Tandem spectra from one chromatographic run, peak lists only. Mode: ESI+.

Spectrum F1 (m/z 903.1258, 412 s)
108.079,1
115.070,1
117.085,1
157.101,1
159.136,1
177.113,1
186.124,2
215.142,2
233.173,1
235.160,2
244.160,1
273.179,2
302.206,2
447.285,1
448.294,1
456.146,1
456.368,1
505.334,2
563.367,1
563.384,2
621.420,2
679.461,1
680.471,1
737.507,3
738.509,2
794.519,1
795.567,1
853.594,2
899.134,1
899.587,2
899.668,2
900.149,7
900.636,6
901.149,6
901.618,22
903.125,100

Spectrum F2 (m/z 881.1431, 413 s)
87.039,8
99.075,20
101.091,26
108.080,29
115.071,34
117.086,81
118.089,7
137.102,29
157.119,21
159.134,13
166.126,21
175.130,100
176.133,10
195.146,10
204.152,42
215.165,8
224.169,10
233.173,92
234.175,9
262.195,39
291.216,52
291.720,16
292.218,8
309.224,7
320.237,15
320.736,9
329.239,7
349.257,22
367.268,9
378.276,12
407.301,11
425.310,7
483.352,10
541.390,7
599.437,8
657.473,9

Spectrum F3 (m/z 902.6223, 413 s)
101.090,1
117.087,1
157.116,1
175.130,3
186.124,1
215.143,1
233.169,1
235.157,1
302.211,1
313.195,1
389.253,2
447.294,3
448.297,1
503.313,1
505.326,1
563.382,1
564.395,1
619.412,1
621.423,1
622.426,1
679.469,2
681.469,1
737.507,2
738.497,2
795.547,2
796.545,1
853.588,1
853.626,1
880.878,1
899.144,1
899.624,2
899.685,1
900.143,9
900.571,2
900.642,12
902.621,100

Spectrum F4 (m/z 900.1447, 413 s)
99.075,30
101.091,12
115.070,15
157.096,20
175.129,31
176.133,16
186.121,33
235.150,17
244.167,21
273.184,25
281.185,13
293.204,14
331.205,11
357.060,13
389.256,42
447.295,17
503.312,15
505.337,12
563.378,27
621.429,28
622.430,20
679.451,18
679.484,15
681.472,12
737.502,25
738.503,19
795.541,34
796.535,13
853.592,30
866.588,12
897.673,12
898.158,23
898.640,12
900.140,100

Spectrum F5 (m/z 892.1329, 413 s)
99.074,29
101.090,40
115.071,35
117.087,54
157.100,28
157.119,38
159.133,19
175.129,59
186.121,63
214.135,19
215.142,82
233.173,44
235.160,20
243.154,18
244.165,73
264.179,16
273.186,100
291.218,17
302.207,76
302.708,24
331.229,48
360.249,41
389.266,38
418.292,20
447.297,57
505.341,52
563.383,37
621.421,42
622.424,16
679.460,33
737.502,52
793.520,19
795.543,37
853.580,29
888.097,30
888.602,25

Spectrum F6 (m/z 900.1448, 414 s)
99.072,21
117.085,33
157.100,24
157.121,20
173.112,14
175.128,14
186.123,50
215.163,27
233.173,37
235.143,20
244.162,19
273.187,16
291.223,16
301.191,14
302.709,14
389.270,25
407.301,17
429.282,16
447.306,15
505.334,19
563.378,21
619.411,19
621.419,53
679.458,39
737.505,36
738.510,35
795.552,19
796.539,23
853.593,15
854.616,14
897.676,19
898.597,15
900.144,100

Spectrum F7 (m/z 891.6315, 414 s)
99.075,31
101.091,36
115.070,30
117.086,56
157.119,43
159.134,22
175.130,51
186.121,53
206.139,17
215.143,63
233.172,42
244.165,98
273.185,100
291.215,17
302.207,55
302.710,33
331.228,59
331.728,19
360.250,39
389.253,34
418.294,15
447.297,45
476.329,17
503.318,20
505.334,51
563.375,37
619.404,15
621.417,41
679.459,46
737.504,31
738.507,19
795.541,34
853.582,26
887.599,26
888.101,32
888.606,28

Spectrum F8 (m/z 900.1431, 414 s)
101.090,15
108.079,12
117.086,46
157.100,34
157.118,20
175.130,16
177.116,14
186.120,44
206.136,12
215.139,18
233.175,12
244.167,32
302.210,10
388.272,11
389.245,19
445.275,17
447.291,24
505.330,31
506.336,14
542.382,12
563.379,19
564.378,25
621.420,33
679.458,46
735.479,10
737.492,26
795.558,19
796.549,11
853.588,20
895.366,13
897.521,11
898.164,11
900.146,100

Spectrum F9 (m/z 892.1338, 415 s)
99.075,33
101.090,40
115.070,28
117.086,70
157.101,24
157.119,31
159.134,18
175.130,67
186.121,62
206.136,19
215.143,82
233.173,55
235.157,23
244.164,89
273.186,100
291.215,18
302.208,71
302.709,31
331.228,58
331.730,20
360.247,40
389.254,40
418.289,27
418.788,17
447.297,34
476.336,20
505.335,41
563.378,45
621.419,49
622.424,18
679.463,59
680.465,18
737.500,44
795.541,32
796.550,18
853.585,32

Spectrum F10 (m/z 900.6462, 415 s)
81.063,12
87.037,8
99.076,7
115.069,8
117.087,20
157.101,16
157.120,10
159.134,12
175.132,32
186.122,20
233.173,7
244.163,10
264.181,12
273.186,16
291.217,7
293.203,7
302.707,11
331.210,7
389.248,26
390.267,7
447.289,25
505.336,28
561.359,8
563.374,21
564.370,8
621.421,25
679.453,13
680.472,10
735.485,8
737.494,28
795.545,35
796.547,15
853.596,13
892.147,6
900.643,100

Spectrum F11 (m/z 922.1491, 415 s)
101.094,19
115.070,25
117.085,52
157.097,17
157.118,22
158.124,18
175.130,55
186.122,51
215.144,36
233.171,41
235.156,22
244.164,48
273.185,100
302.209,40
302.711,21
313.200,18
331.228,47
331.734,25
332.219,18
360.243,29
360.748,19
389.270,30
389.768,20
447.305,43
447.815,21
476.344,23
485.333,17
505.339,29
563.376,52
621.417,35
679.460,32
737.512,32
738.503,25
795.554,21
891.642,40
892.128,28

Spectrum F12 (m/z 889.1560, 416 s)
99.074,45
101.091,43
115.070,22
117.086,74
157.116,52
175.130,62
186.122,74
206.137,22
215.143,83
233.173,35
235.159,21
244.165,95
264.181,25
273.186,100
291.214,23
302.207,70
302.708,31
331.225,61
360.251,46
389.251,54
447.297,81
505.339,62
563.378,71
564.374,20
619.403,33
621.417,81
622.427,22
677.437,19
679.462,80
680.464,31
737.500,72
738.505,23
795.544,73
796.543,20
853.587,52
887.595,27

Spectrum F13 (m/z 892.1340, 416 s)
81.024,17
99.074,37
101.091,40
115.071,23
117.087,88
157.100,19
157.119,33
159.134,31
175.130,75
186.122,100
206.139,24
215.144,88
233.173,53
235.159,28
244.165,96
264.179,16
273.185,96
291.217,18
302.208,88
302.713,25
331.228,54
331.730,24
360.251,26
389.265,41
418.292,20
447.298,47
505.340,57
534.375,16
563.380,35
621.417,58
679.458,45
680.464,19
737.500,49
738.505,16
795.542,29
853.584,26

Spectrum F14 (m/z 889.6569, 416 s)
87.038,26
99.075,39
101.091,34
115.070,28
117.086,91
157.100,58
157.117,28
159.134,34
175.130,88
186.121,84
206.137,24
215.144,96
233.172,58
235.158,29
244.164,100
273.185,72
291.217,39
302.208,76
302.707,24
331.228,53
331.729,24
360.250,44
389.261,35
447.296,69
505.339,58
506.343,24
563.375,69
621.418,79
622.421,24
679.460,94
680.470,32
737.500,79
738.495,22
795.545,69
796.549,23
853.583,46

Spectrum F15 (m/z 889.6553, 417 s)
99.074,50
101.090,44
115.070,24
117.085,77
157.099,34
157.118,52
159.135,39
175.130,92
186.122,76
206.135,21
215.144,80
233.173,63
235.159,31
244.164,99
273.186,100
291.217,24
302.207,75
302.707,26
331.227,75
360.248,49
360.752,20
389.253,63
447.294,82
505.336,70
506.338,33
561.359,19
563.378,82
621.416,59
622.421,25
679.459,59
680.466,23
737.504,61
738.510,24
795.547,52
796.545,30
853.583,33

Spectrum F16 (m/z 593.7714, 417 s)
81.024,16
87.038,27
99.076,36
101.090,16
108.081,100
115.071,16
117.087,40
137.101,50
157.100,12
157.124,9
166.125,60
175.130,55
186.120,30
195.143,42
195.804,26
196.136,10
206.138,11
215.147,60
224.170,10
225.169,11
233.172,52
244.165,11
264.181,23
273.169,18
273.189,25
291.218,9
313.199,12
331.217,14
389.251,30
433.300,10
447.290,43
505.335,46
563.371,37
565.480,9
591.389,27
591.497,11

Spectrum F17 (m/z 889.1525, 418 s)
81.024,16
99.075,27
101.092,19
117.086,51
157.100,35
157.118,36
175.129,82
186.122,100
206.139,23
215.144,72
233.173,40
234.177,19
244.164,70
264.179,27
273.187,95
291.222,19
302.206,72
302.708,36
331.227,41
360.250,31
389.256,42
418.290,19
447.293,44
505.338,46
561.362,17
563.377,57
621.417,59
622.426,27
679.463,76
680.465,17
737.509,45
738.505,17
795.541,47
796.547,22
853.585,35
854.584,17

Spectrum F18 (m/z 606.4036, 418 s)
99.076,30
108.081,23
115.072,33
117.086,100
137.099,35
155.075,23
157.119,35
161.075,36
174.072,36
175.067,22
175.090,43
175.127,36
176.131,27
194.108,26
203.091,49
204.087,36
213.120,76
213.782,44
227.201,56
232.113,33
232.800,31
233.108,36
233.170,33
261.138,45
290.155,25
291.153,43
328.184,22
357.200,47
365.132,26
366.144,23
389.253,28
415.746,29
483.362,23
495.262,48
551.330,29
604.474,26

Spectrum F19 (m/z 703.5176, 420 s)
87.037,21
101.090,14
108.079,26
115.074,26
117.085,93
133.081,18
137.100,21
140.076,10
141.151,11
157.140,10
166.125,25
173.110,23
173.129,12
175.128,47
176.093,10
176.129,11
195.142,17
214.138,9
224.169,10
233.173,48
253.186,11
284.265,10
309.274,10
315.294,11
365.135,100
366.137,29
400.254,10
407.304,10
483.343,14
542.411,11
563.371,10
591.374,10
599.444,12
688.484,11
700.584,10
701.499,25

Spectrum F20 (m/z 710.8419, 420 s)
87.038,4
89.056,6
99.072,5
108.082,8
115.071,5
117.089,7
137.102,14
166.126,12
173.112,6
175.129,17
188.076,5
195.146,15
195.799,4
206.135,5
215.146,6
227.198,26
228.199,5
233.171,10
279.194,4
291.214,8
337.120,9
357.258,8
365.136,100
366.141,37
367.145,13
376.266,7
445.311,6
447.301,5
475.291,5
541.402,6
563.384,5
603.401,7
699.723,4
707.491,11
707.582,32
708.578,21

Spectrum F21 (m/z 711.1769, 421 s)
81.024,14
87.037,13
99.075,31
108.082,21
115.069,16
117.084,30
124.075,10
135.099,12
137.100,18
166.125,15
175.130,64
186.125,18
195.146,16
195.811,11
215.158,16
224.168,10
227.202,13
233.176,30
262.180,12
266.194,14
273.184,19
281.251,11
291.212,13
322.213,10
365.137,88
366.134,62
389.260,11
447.294,16
679.454,19
706.814,12
707.481,25
707.578,77
708.567,42
709.459,100
709.562,12
709.597,16

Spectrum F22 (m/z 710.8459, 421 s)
87.040,5
99.076,9
108.082,9
115.069,9
117.087,16
137.105,12
157.100,7
166.124,11
175.129,18
186.123,9
196.137,13
227.200,10
233.175,16
234.828,6
244.165,6
273.195,6
291.223,9
293.196,7
303.199,6
349.239,5
365.136,100
366.140,56
389.248,5
401.281,6
447.306,7
483.321,6
501.317,5
505.327,5
506.328,9
510.442,5
566.896,5
680.465,7
707.487,13
707.585,35
708.516,10
708.586,16

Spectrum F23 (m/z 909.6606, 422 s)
87.039,14
99.076,36
101.089,17
108.079,30
115.072,40
117.086,89
137.103,21
157.096,12
157.121,42
159.136,20
166.125,14
173.108,15
175.131,80
176.139,22
186.123,11
195.148,26
204.155,24
214.136,11
215.167,24
224.170,15
233.173,100
262.192,41
263.196,13
291.218,52
291.719,27
312.732,11
349.259,26
387.282,12
465.333,12
541.393,12
599.431,14
629.368,12
831.606,21
861.643,12
907.577,14
907.980,15

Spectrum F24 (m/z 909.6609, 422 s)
87.038,13
99.076,30
101.091,23
108.082,10
115.069,48
117.086,78
118.090,12
133.078,9
137.103,24
157.118,22
159.134,14
166.124,17
173.117,9
175.131,75
176.132,12
186.121,10
204.153,25
215.163,24
224.166,10
231.159,11
233.174,100
262.194,43
291.215,47
291.716,9
320.237,21
349.258,36
350.260,9
367.272,11
378.285,11
387.278,9
407.291,13
436.317,15
445.330,10
541.393,10
599.434,24
657.449,10

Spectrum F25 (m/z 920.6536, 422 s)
99.075,25
115.072,21
117.085,57
159.136,25
175.130,59
185.116,40
186.119,27
215.149,36
233.175,42
243.155,27
244.164,56
264.183,39
273.187,54
291.209,33
302.208,30
331.225,50
360.248,23
447.299,25
505.345,43
534.381,22
563.373,29
619.403,33
621.417,36
622.424,24
677.454,21
679.465,28
680.461,21
735.498,23
737.512,37
793.542,20
851.565,22
853.593,26
916.618,68
917.121,100
917.624,76
918.135,49

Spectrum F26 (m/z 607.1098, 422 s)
87.036,37
99.075,21
108.081,49
115.069,30
117.085,73
137.104,55
157.121,25
159.131,12
161.078,11
166.125,52
175.131,100
181.001,10
193.782,13
194.115,10
195.142,15
203.089,9
204.154,13
227.200,40
232.114,14
233.177,27
277.220,10
291.211,10
349.253,22
356.211,8
358.174,9
367.151,10
371.349,9
404.251,10
426.296,9
426.972,8
463.224,8
483.356,17
515.532,8
523.766,9
571.513,11
604.408,11

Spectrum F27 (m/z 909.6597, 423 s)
87.038,23
99.074,30
101.091,43
108.081,24
115.072,38
117.086,64
137.100,17
157.120,33
159.134,26
166.123,24
173.113,16
175.130,100
195.149,14
204.151,48
215.159,26
224.168,13
229.143,11
233.172,77
253.193,8
262.194,36
291.218,42
291.717,12
320.237,10
347.242,10
349.259,36
349.764,8
367.266,17
378.277,11
407.305,11
425.312,27
523.382,16
541.410,10
591.374,10
600.439,12
657.480,9
773.566,10

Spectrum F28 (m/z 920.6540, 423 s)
99.076,33
101.089,38
115.070,35
117.087,65
157.102,31
157.120,46
159.134,19
175.134,38
185.115,29
186.120,37
206.140,29
214.135,20
215.143,40
233.170,76
244.164,46
264.180,22
272.173,34
273.185,59
301.204,20
331.225,28
360.257,20
389.251,29
447.301,35
448.299,21
505.338,24
563.381,22
621.419,32
677.450,19
680.475,20
737.499,22
795.550,34
796.550,20
853.582,19
916.622,58
917.125,100
917.628,53

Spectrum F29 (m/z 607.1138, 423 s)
87.038,27
99.075,43
101.091,21
108.080,45
115.070,26
117.086,100
118.091,19
122.063,8
133.082,8
137.103,61
146.113,13
157.120,11
166.123,10
174.118,8
175.129,42
176.149,11
195.145,10
215.165,14
217.104,11
227.203,20
228.203,12
233.173,40
234.179,11
291.213,11
298.230,11
307.265,13
312.049,10
349.254,10
359.063,9
365.135,12
365.221,8
366.141,10
367.267,20
395.255,9
425.312,10
523.485,8

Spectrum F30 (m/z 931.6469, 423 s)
87.037,2
99.074,3
157.105,1
195.145,2
233.171,3
244.162,2
283.270,1
291.216,2
337.100,1
345.228,1
355.057,1
389.259,3
441.883,2
445.273,2
506.327,1
622.416,2
679.462,3
746.034,2
792.460,1
795.548,2
796.553,1
797.540,1
821.504,2
854.588,2
920.649,2
925.122,2
927.612,1
927.683,2
928.155,3
928.676,2
929.094,2
929.156,7
929.618,3
929.674,12
929.777,2
931.643,100

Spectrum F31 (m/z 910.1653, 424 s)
87.039,8
99.075,14
101.092,27
108.081,25
115.069,23
117.085,41
137.104,21
157.120,25
159.135,11
166.125,26
175.130,100
176.131,11
195.145,15
204.150,27
215.160,9
217.178,6
224.162,8
233.173,79
253.187,13
262.196,32
273.206,9
291.215,43
300.223,6
309.231,7
320.240,13
349.256,23
367.270,9
378.274,6
387.289,7
407.296,12
408.300,6
425.311,10
445.319,8
465.346,9
541.392,8
715.502,7

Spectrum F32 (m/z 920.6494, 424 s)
87.040,35
99.075,40
101.091,31
115.070,29
117.087,51
157.100,38
157.120,59
175.128,61
186.122,82
206.137,36
215.143,36
233.172,51
243.158,39
244.166,41
273.189,86
302.209,42
331.223,37
445.277,38
447.304,33
476.336,26
505.341,63
563.377,25
619.403,30
620.409,35
621.423,57
622.420,28
679.464,36
735.482,28
737.503,46
795.546,35
853.594,33
911.628,32
916.618,100
917.123,90
917.622,35
918.126,26

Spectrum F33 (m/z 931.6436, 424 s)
99.076,1
101.081,1
117.085,4
157.101,1
157.116,1
177.115,2
206.140,2
214.134,1
215.142,2
272.174,2
273.186,2
291.222,3
302.209,3
319.173,2
331.218,3
350.263,3
389.249,2
418.274,2
445.278,2
447.288,2
505.344,2
534.374,1
563.384,2
621.424,3
679.481,2
680.488,1
737.506,4
738.510,2
795.536,2
841.624,1
853.576,3
927.605,1
928.678,3
929.163,8
929.659,10
931.644,100

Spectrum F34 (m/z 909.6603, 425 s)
81.063,8
87.038,16
99.074,23
101.091,20
108.081,17
115.070,27
117.087,48
137.103,40
146.108,7
157.117,26
159.135,12
166.123,30
173.114,9
175.130,88
195.145,11
200.120,7
204.152,30
215.164,9
231.154,9
233.173,100
234.175,10
262.195,49
291.215,38
309.229,14
320.239,16
320.736,9
349.257,19
367.270,8
407.299,24
425.301,9
465.345,11
483.347,14
523.383,10
541.394,11
599.434,13
657.482,8

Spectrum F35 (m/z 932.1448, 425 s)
99.074,1
101.091,1
117.087,2
157.099,3
175.131,2
176.141,1
186.120,3
206.141,2
233.176,2
273.186,1
331.228,1
387.231,1
389.255,2
447.297,1
503.332,1
505.337,2
561.353,2
563.393,2
621.422,4
679.458,4
680.461,2
737.500,1
738.504,1
795.514,1
795.559,2
853.571,2
911.645,1
912.602,1
928.168,1
928.662,1
929.159,8
929.583,1
929.669,11
930.177,7
930.637,18
932.147,100

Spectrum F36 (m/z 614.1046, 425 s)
79.060,25
81.024,35
101.092,31
108.080,86
115.069,38
117.086,100
137.103,71
141.159,19
157.106,18
158.120,23
166.126,21
175.128,62
176.783,14
186.118,41
195.148,61
204.143,14
206.142,20
215.149,64
224.164,25
233.175,45
234.180,22
237.116,14
243.163,15
244.163,20
262.199,16
273.188,21
283.263,46
292.220,15
389.263,23
425.305,14
445.271,18
447.285,15
456.323,17
505.324,28
563.389,16
564.385,15

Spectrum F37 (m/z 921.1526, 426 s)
99.075,32
101.092,33
115.070,16
117.085,62
157.102,34
157.118,37
159.134,29
175.131,67
186.122,57
215.144,63
233.174,49
235.160,16
243.158,15
244.163,71
270.706,17
273.186,100
291.215,26
302.206,72
331.231,48
360.250,33
389.258,40
418.289,20
447.302,30
505.335,31
563.370,25
621.416,40
677.437,16
679.457,42
680.468,15
737.504,39
795.546,27
853.587,18
909.611,16
911.617,16
917.124,32
917.617,36

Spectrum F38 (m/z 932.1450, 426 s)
117.085,1
157.103,1
175.128,2
186.122,2
215.144,1
244.169,1
261.129,1
273.187,1
302.209,2
331.252,1
331.733,1
371.238,1
389.253,2
429.295,1
447.296,2
448.294,1
505.328,2
563.387,1
564.383,1
621.417,1
622.413,1
679.461,3
680.462,2
735.446,1
737.501,3
795.533,2
853.594,1
854.587,1
909.627,1
921.166,1
928.181,1
929.159,8
929.670,10
930.171,4
930.640,13
932.146,100

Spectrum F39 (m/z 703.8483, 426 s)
87.035,22
101.094,11
102.092,7
108.083,31
115.070,23
117.086,100
137.102,38
157.116,7
158.124,13
166.126,25
173.112,20
174.116,8
175.130,53
204.149,16
224.174,6
233.173,54
233.209,7
253.182,7
267.844,8
269.135,7
280.249,7
289.197,10
291.215,15
309.282,10
319.671,6
320.711,10
323.088,7
341.014,6
349.252,8
365.134,73
366.150,13
437.764,7
531.403,7
658.486,10
701.478,7
701.505,9

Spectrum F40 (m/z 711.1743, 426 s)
99.075,14
101.092,13
108.080,46
115.070,25
117.085,33
137.104,16
157.119,29
159.138,14
166.126,16
175.131,58
185.115,11
186.122,13
195.148,16
195.800,26
204.154,14
215.146,16
233.180,34
234.829,13
244.160,16
273.190,18
291.221,15
349.258,13
365.137,100
366.137,59
371.237,15
429.284,13
447.291,14
506.336,10
554.860,11
621.421,9
679.453,10
707.492,9
707.580,34
708.586,17
709.465,49
709.587,15

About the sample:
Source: Homo sapiens
Instrument: maXis
Material: skin
Clinical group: healthy
Title: DrugMetabolism
Keywords: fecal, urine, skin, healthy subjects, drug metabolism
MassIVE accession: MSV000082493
